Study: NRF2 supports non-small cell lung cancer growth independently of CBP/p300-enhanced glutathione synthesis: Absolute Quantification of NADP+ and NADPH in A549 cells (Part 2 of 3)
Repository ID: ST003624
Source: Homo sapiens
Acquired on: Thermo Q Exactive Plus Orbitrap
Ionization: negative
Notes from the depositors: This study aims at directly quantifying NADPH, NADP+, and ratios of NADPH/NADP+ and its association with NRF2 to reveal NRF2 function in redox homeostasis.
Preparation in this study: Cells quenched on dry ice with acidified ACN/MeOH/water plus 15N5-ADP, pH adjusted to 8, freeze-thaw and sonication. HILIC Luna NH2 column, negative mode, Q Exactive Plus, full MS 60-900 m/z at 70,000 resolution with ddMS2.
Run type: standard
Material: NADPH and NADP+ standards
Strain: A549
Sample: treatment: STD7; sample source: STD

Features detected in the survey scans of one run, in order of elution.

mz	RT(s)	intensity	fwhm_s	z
156.944	506	1.0e6	2	-
299.013	507	2.9e4	3	-
141.012	507	3.2e5	8	-
175.043	508	1.0e6	9	-
61.988	508	1.0e6	3	-
132.982	508	4.9e5	4	-
76.970	508	2.9e5	2	-
172.969	508	3.0e4	2	-
68.996	508	1.1e5	5	-
172.951	508	7.5e4	8	-
94.981	509	1.1e6	5	-
73.030	509	4.1e5	2	-
83.025	509	2.3e5	236	-
156.944	510	9.6e5	1	-
141.033	510	2.9e4	3	-
142.020	510	1.5e6	2	-
155.947	510	1.5e6	4	-
172.964	510	5.4e4	4	-
216.980	510	3.0e4	4	-
156.944	511	9.5e5	1	-
61.988	511	9.3e5	1	-
73.030	511	4.2e5	6	-
94.981	512	1.1e6	4	-
132.982	513	5.0e5	2	-
76.970	513	3.0e5	6	-
172.966	513	6.7e4	7	-
216.982	513	4.4e4	22	-
141.012	513	2.9e5	6	-
172.951	513	7.3e4	8	-
94.981	514	1.1e6	3	-
172.951	514	7.7e4	5	-
132.982	515	4.5e5	3	-
99.007	515	2.1e5	2	-
141.012	516	3.0e5	10	-
141.028	516	4.5e4	18	-
173.962	516	3.3e4	11	-
143.021	516	3.1e5	9	-
76.970	516	3.0e5	2	-
73.030	517	3.9e5	2	-
172.966	517	7.0e4	7	-
254.949	517	3.2e4	11	-
132.982	517	4.3e5	3	-
217.027	518	3.0e4	2	-
99.007	519	2.2e5	4	-
96.978	519	3.0e4	23	-
217.036	519	2.6e4	3	-
156.944	519	1.0e6	2	-
141.012	519	3.2e5	9	-
76.970	519	3.1e5	5	-
61.988	519	1.0e6	9	-
142.020	520	1.5e6	2	-
132.982	520	4.4e5	2	-
172.966	520	6.7e4	6	-
143.021	521	3.0e5	6	-
217.026	522	2.9e4	3	-
132.982	522	4.5e5	4	-
68.996	522	1.2e5	22	-
94.981	523	1.1e6	8	-
73.030	523	4.3e5	7	-
155.002	523	4.0e5	15	-
141.013	523	2.9e5	2	-
154.942	524	1.1e5	9	-
172.968	524	3.3e4	2	-
299.013	524	3.2e4	4	-
141.028	525	3.9e4	15	-
76.970	525	2.9e5	1	-
142.020	526	1.5e6	1	-
94.981	526	1.1e6	1	-
156.944	526	9.3e5	1	-
141.013	527	2.1e5	1	-
175.043	527	9.2e5	3	-
132.982	527	4.4e5	3	-
156.944	528	9.4e5	2	-
172.966	528	6.3e4	9	-
94.981	528	1.0e6	2	-
61.988	528	1.0e6	11	-
73.030	528	3.9e5	2	-
99.007	528	2.1e5	5	-
172.952	528	7.0e4	5	-
216.982	528	3.4e4	6	-
216.979	528	2.6e4	4	-
116.929	529	2.5e5	91	-
76.970	530	3.2e5	5	-
94.981	531	1.0e6	3	-
243.033	531	4.6e4	5	-
156.944	531	1.0e6	3	-
172.965	531	6.6e4	5	-
60.020	532	3.5e4	2	-
175.043	533	1.1e6	10	-
172.950	533	8.2e4	9	-
61.988	533	9.9e5	2	-
76.970	533	2.9e5	3	-
99.007	534	2.2e5	2	-
141.012	534	3.1e5	15	-
132.982	536	4.2e5	2	-
154.956	536	6.8e4	4	-
216.979	536	3.7e4	6	-
155.951	536	2.7e4	10	-
217.030	536	2.6e4	3	-
96.978	537	3.0e4	12	-
94.981	537	1.2e6	6	-
172.966	537	6.9e4	7	-
132.982	537	4.9e5	3	-
73.030	537	4.3e5	4	-
76.970	537	3.2e5	6	-
216.982	538	4.0e4	10	-
61.988	538	9.9e5	5	-
172.951	538	7.6e4	9	-
217.027	538	2.9e4	3	-
216.974	539	2.7e4	15	-
61.988	540	9.3e5	2	-
143.021	540	3.0e5	4	-
175.043	540	9.2e5	2	-
141.012	541	3.2e5	5	-
154.941	541	1.4e5	9	-
172.951	541	7.3e4	12	-
155.947	542	1.5e6	2	-
156.944	542	1.0e6	3	-
94.981	542	1.1e6	7	-
61.988	542	1.1e6	2	-
175.043	542	9.6e5	5	-
73.030	542	4.3e5	2	-
99.007	542	2.2e5	6	-
216.986	542	5.8e4	52	-
90.972	542	6.8e4	38	-
216.983	543	3.6e4	4	-
155.947	544	1.5e6	2	-
61.988	544	1.0e6	4	-
76.970	544	3.2e5	4	-
172.967	544	5.7e4	3	-
141.035	544	3.6e4	1	-
217.034	544	2.7e4	14	-
89.025	545	1.7e5	22	-
156.944	546	9.3e5	2	-
141.012	546	3.1e5	10	-
156.944	548	1.1e6	4	-
175.043	548	9.5e5	3	-
132.982	548	4.6e5	3	-
60.020	548	3.5e4	3	-
141.033	548	2.9e4	7	-
73.030	548	4.1e5	4	-
143.021	548	3.2e5	7	-
172.951	549	7.3e4	14	-
216.983	549	4.9e4	10	-
141.012	549	3.2e5	10	1
175.043	550	9.0e5	1	-
132.982	550	4.4e5	2	-
143.021	550	3.3e5	4	-
73.030	550	4.0e5	1	-
61.988	551	9.5e5	2	-
156.944	552	1.0e6	2	-
175.043	552	9.5e5	2	-
132.982	552	4.7e5	1	-
76.970	552	3.1e5	2	-
68.996	552	1.2e5	27	-
61.988	552	9.9e5	4	-
99.007	552	2.2e5	7	-
73.030	553	4.1e5	3	-
94.981	553	1.1e6	13	-
96.978	553	3.5e4	17	-
156.944	554	9.7e5	2	-
175.043	554	9.6e5	4	-
172.951	554	7.9e4	22	-
172.966	554	6.5e4	18	-
76.970	556	3.1e5	5	-
172.952	556	7.3e4	10	-
155.002	557	3.9e5	26	1
216.972	557	2.7e4	6	-
175.043	558	9.5e5	3	-
156.944	558	9.9e5	8	-
141.012	558	2.9e5	11	-
132.982	559	4.7e5	3	-
141.012	559	3.1e5	7	-
216.982	559	4.9e4	8	-
61.988	560	1.0e6	6	-
217.037	560	3.0e4	5	-
216.975	560	2.6e4	8	-
175.043	561	1.0e6	3	-
132.982	561	4.4e5	3	-
61.988	562	9.3e5	3	-
155.002	562	4.0e5	14	-
172.965	562	6.2e4	16	-
216.971	562	2.7e4	2	-
68.996	563	1.1e5	5	-
141.032	563	3.0e4	5	-
156.944	564	1.0e6	6	-
132.982	564	4.3e5	2	1
141.005	565	5.2e4	2	-
141.029	565	4.3e4	3	-
141.012	565	3.1e5	8	-
154.942	565	1.1e5	10	-
132.982	565	4.4e5	3	-
173.962	565	3.3e4	39	-
73.030	566	4.1e5	6	-
129.056	566	4.2e4	148	-
76.970	566	3.0e5	4	-
94.981	567	1.0e6	4	-
299.013	568	3.3e4	10	-
73.030	568	3.9e5	2	-
76.970	568	3.0e5	3	-
61.988	570	1.1e6	10	-
156.944	570	1.0e6	4	-
132.982	570	4.6e5	4	-
99.007	570	2.3e5	6	-
116.929	570	2.2e5	14	-
154.942	570	1.2e5	10	-
68.996	570	1.2e5	8	-
172.966	570	6.9e4	14	-
216.983	571	3.7e4	6	-
73.030	571	4.3e5	2	-
141.012	571	3.0e5	13	-
94.981	572	1.1e6	3	-
173.961	572	3.0e4	6	-
156.944	573	1.0e6	5	-
175.043	573	9.9e5	14	-
217.014	573	3.0e5	274	-
132.982	573	4.3e5	2	-
172.950	573	6.3e4	8	-
141.028	573	4.1e4	7	-
73.030	574	3.9e5	3	-
155.952	574	2.7e4	13	-
141.012	575	3.0e5	11	-
99.007	575	2.1e5	4	-
217.027	575	3.0e4	8	-
155.947	576	1.5e6	7	-
61.988	576	9.1e5	3	-
175.043	577	9.1e5	1	-
73.030	577	3.4e5	2	-
172.950	577	7.7e4	17	-
82.954	577	4.0e4	7	-
73.030	578	4.2e5	3	-
141.012	578	2.7e5	5	-
73.030	579	4.3e5	3	-
89.025	579	1.5e5	26	-
172.966	579	6.8e4	15	-
94.981	580	1.1e6	4	-
172.952	580	7.6e4	9	-
216.983	580	4.5e4	2	-
414.985	581	5.7e4	20	-
142.018	581	3.0e4	5	-
94.981	583	1.1e6	2	-
156.944	583	1.0e6	7	-
132.982	583	4.6e5	7	-
73.030	583	4.1e5	2	-
143.021	583	3.2e5	5	-
99.007	583	2.2e5	6	-
136.992	583	7.2e4	27	-
96.978	583	3.3e4	60	-
299.013	583	2.7e4	8	-
217.033	583	2.7e4	2	-
76.970	583	3.1e5	6	-
175.043	583	9.7e5	18	-
61.988	584	1.0e6	13	-
217.026	584	3.2e4	3	-
217.033	585	2.6e4	2	-
141.012	585	3.1e5	9	-
94.981	585	1.1e6	3	-
155.947	586	1.5e6	3	-
155.002	586	3.3e5	1	-
76.970	587	2.8e5	3	-
216.982	587	3.4e4	6	-
154.942	588	1.1e5	7	-
142.020	588	1.6e6	1	-
155.002	588	3.7e5	3	-
173.962	590	3.3e4	16	-
216.982	591	4.4e4	6	-
68.996	592	1.2e5	28	-
217.026	592	2.7e4	3	-
202.030	592	2.6e4	3	-
73.030	592	4.0e5	2	-
155.947	592	1.5e6	2	-
172.966	592	6.5e4	3	-
94.981	593	1.1e6	9	-
73.030	593	4.2e5	13	-
76.970	593	2.9e5	5	-
61.988	593	9.8e5	4	-
132.982	593	4.8e5	10	1
155.947	594	1.5e6	2	-
172.951	594	6.8e4	4	-
141.012	594	3.0e5	12	-
365.054	594	1.3e5	376	-
116.929	594	2.4e5	28	-
217.026	594	3.1e4	2	-
172.966	595	6.6e4	2	-
89.025	595	1.5e5	21	-
155.947	595	1.5e6	7	-
156.944	595	1.0e6	6	-
143.021	595	3.1e5	4	-
154.942	596	1.0e5	3	-
141.013	596	2.9e5	12	-
155.002	597	3.6e5	2	-
61.988	597	1.0e6	4	-
175.043	597	9.5e5	5	-
73.030	597	4.6e5	2	-
154.956	598	8.0e4	3	-
132.982	600	4.8e5	4	-
299.013	600	3.2e4	2	-
61.988	601	1.0e6	4	-
175.043	601	9.4e5	2	-
73.030	601	4.3e5	2	-
172.950	601	7.6e4	13	-
173.962	603	2.9e4	3	-
155.947	603	1.4e6	3	-
216.978	604	3.0e4	5	-
61.988	604	9.6e5	5	-
143.021	604	3.1e5	5	-
156.944	605	1.1e6	6	-
175.043	605	1.0e6	3	-
132.982	605	4.6e5	4	-
540.002	605	2.7e4	4	-
73.030	605	4.3e5	6	-
141.012	605	3.2e5	8	-
76.970	605	3.1e5	5	-
299.013	605	3.4e4	5	-
99.007	606	2.2e5	6	-
172.950	606	8.5e4	13	-
726.966	606	3.9e4	26	-
156.944	606	9.8e5	1	-
154.941	606	1.2e5	4	-
141.013	607	2.8e5	2	-
175.043	607	9.5e5	3	-
132.982	608	4.5e5	2	-
173.962	608	2.9e4	7	-
156.944	608	1.0e6	2	-
76.970	608	3.2e5	5	-
172.966	608	6.3e4	6	-
99.007	609	2.0e5	2	-
216.972	609	2.7e4	9	-
61.988	609	1.0e6	5	-
156.944	609	9.9e5	3	-
175.043	609	9.2e5	3	-
143.021	609	3.1e5	4	-
243.033	609	4.5e4	10	-
141.033	609	3.3e4	3	-
141.001	609	3.3e4	6	-
217.034	609	3.1e4	3	-
132.982	609	4.6e5	2	-
720.949	609	2.7e4	8	-
132.982	611	4.1e5	2	-
172.966	611	6.1e4	5	-
299.013	612	3.4e4	6	-
132.982	613	4.8e5	5	-
76.970	613	3.0e5	3	-
116.929	613	2.5e5	43	-
217.027	613	2.9e4	6	-
156.944	613	1.0e6	2	-
154.941	613	1.2e5	7	-
172.951	613	6.9e4	7	-
76.970	614	3.0e5	3	-
141.012	614	3.0e5	16	-
89.025	614	1.5e5	37	-
156.944	615	1.1e6	2	-
175.043	615	1.0e6	7	-
156.057	615	2.9e5	36	-
232.913	615	2.6e4	2	-
172.968	615	2.8e4	6	-
73.030	616	4.4e5	3	-
154.942	617	1.3e5	11	-
172.951	617	7.0e4	7	-
173.961	617	3.0e4	3	-
141.012	617	3.0e5	5	-
141.028	617	4.4e4	16	-
141.005	617	4.2e4	2	-
217.023	617	4.1e4	22	-
216.982	617	4.0e4	9	-
132.982	618	4.2e5	4	-
73.030	618	4.2e5	3	-
61.988	619	1.0e6	9	-
156.944	619	9.7e5	4	-
76.970	619	3.0e5	4	-
172.966	619	6.0e4	7	-
94.981	619	1.1e6	4	-
172.951	621	6.7e4	5	-
156.944	621	9.3e5	2	-
68.996	621	1.2e5	32	-
172.966	622	6.4e4	9	-
175.043	622	9.8e5	4	-
73.030	622	4.2e5	3	-
99.007	622	2.0e5	4	-
172.950	623	6.6e4	4	-
376.045	624	3.2e4	6	-
172.967	624	5.4e4	2	-
175.043	625	8.8e5	2	-
73.030	625	4.2e5	3	-
76.970	625	2.9e5	4	-
141.012	626	3.1e5	9	-
243.033	626	4.8e4	4	-
216.972	626	2.9e4	2	-
99.007	626	2.2e5	5	-
96.978	626	2.9e4	7	-
156.944	627	8.8e5	2	-
299.013	627	2.9e4	2	-
216.983	628	3.7e4	9	-
142.020	628	1.5e6	3	-
132.982	628	4.3e5	3	-
76.970	628	3.2e5	4	-
141.012	628	3.1e5	4	-
94.981	629	1.0e6	2	-
156.944	629	9.4e5	3	-
154.941	629	1.1e5	6	-
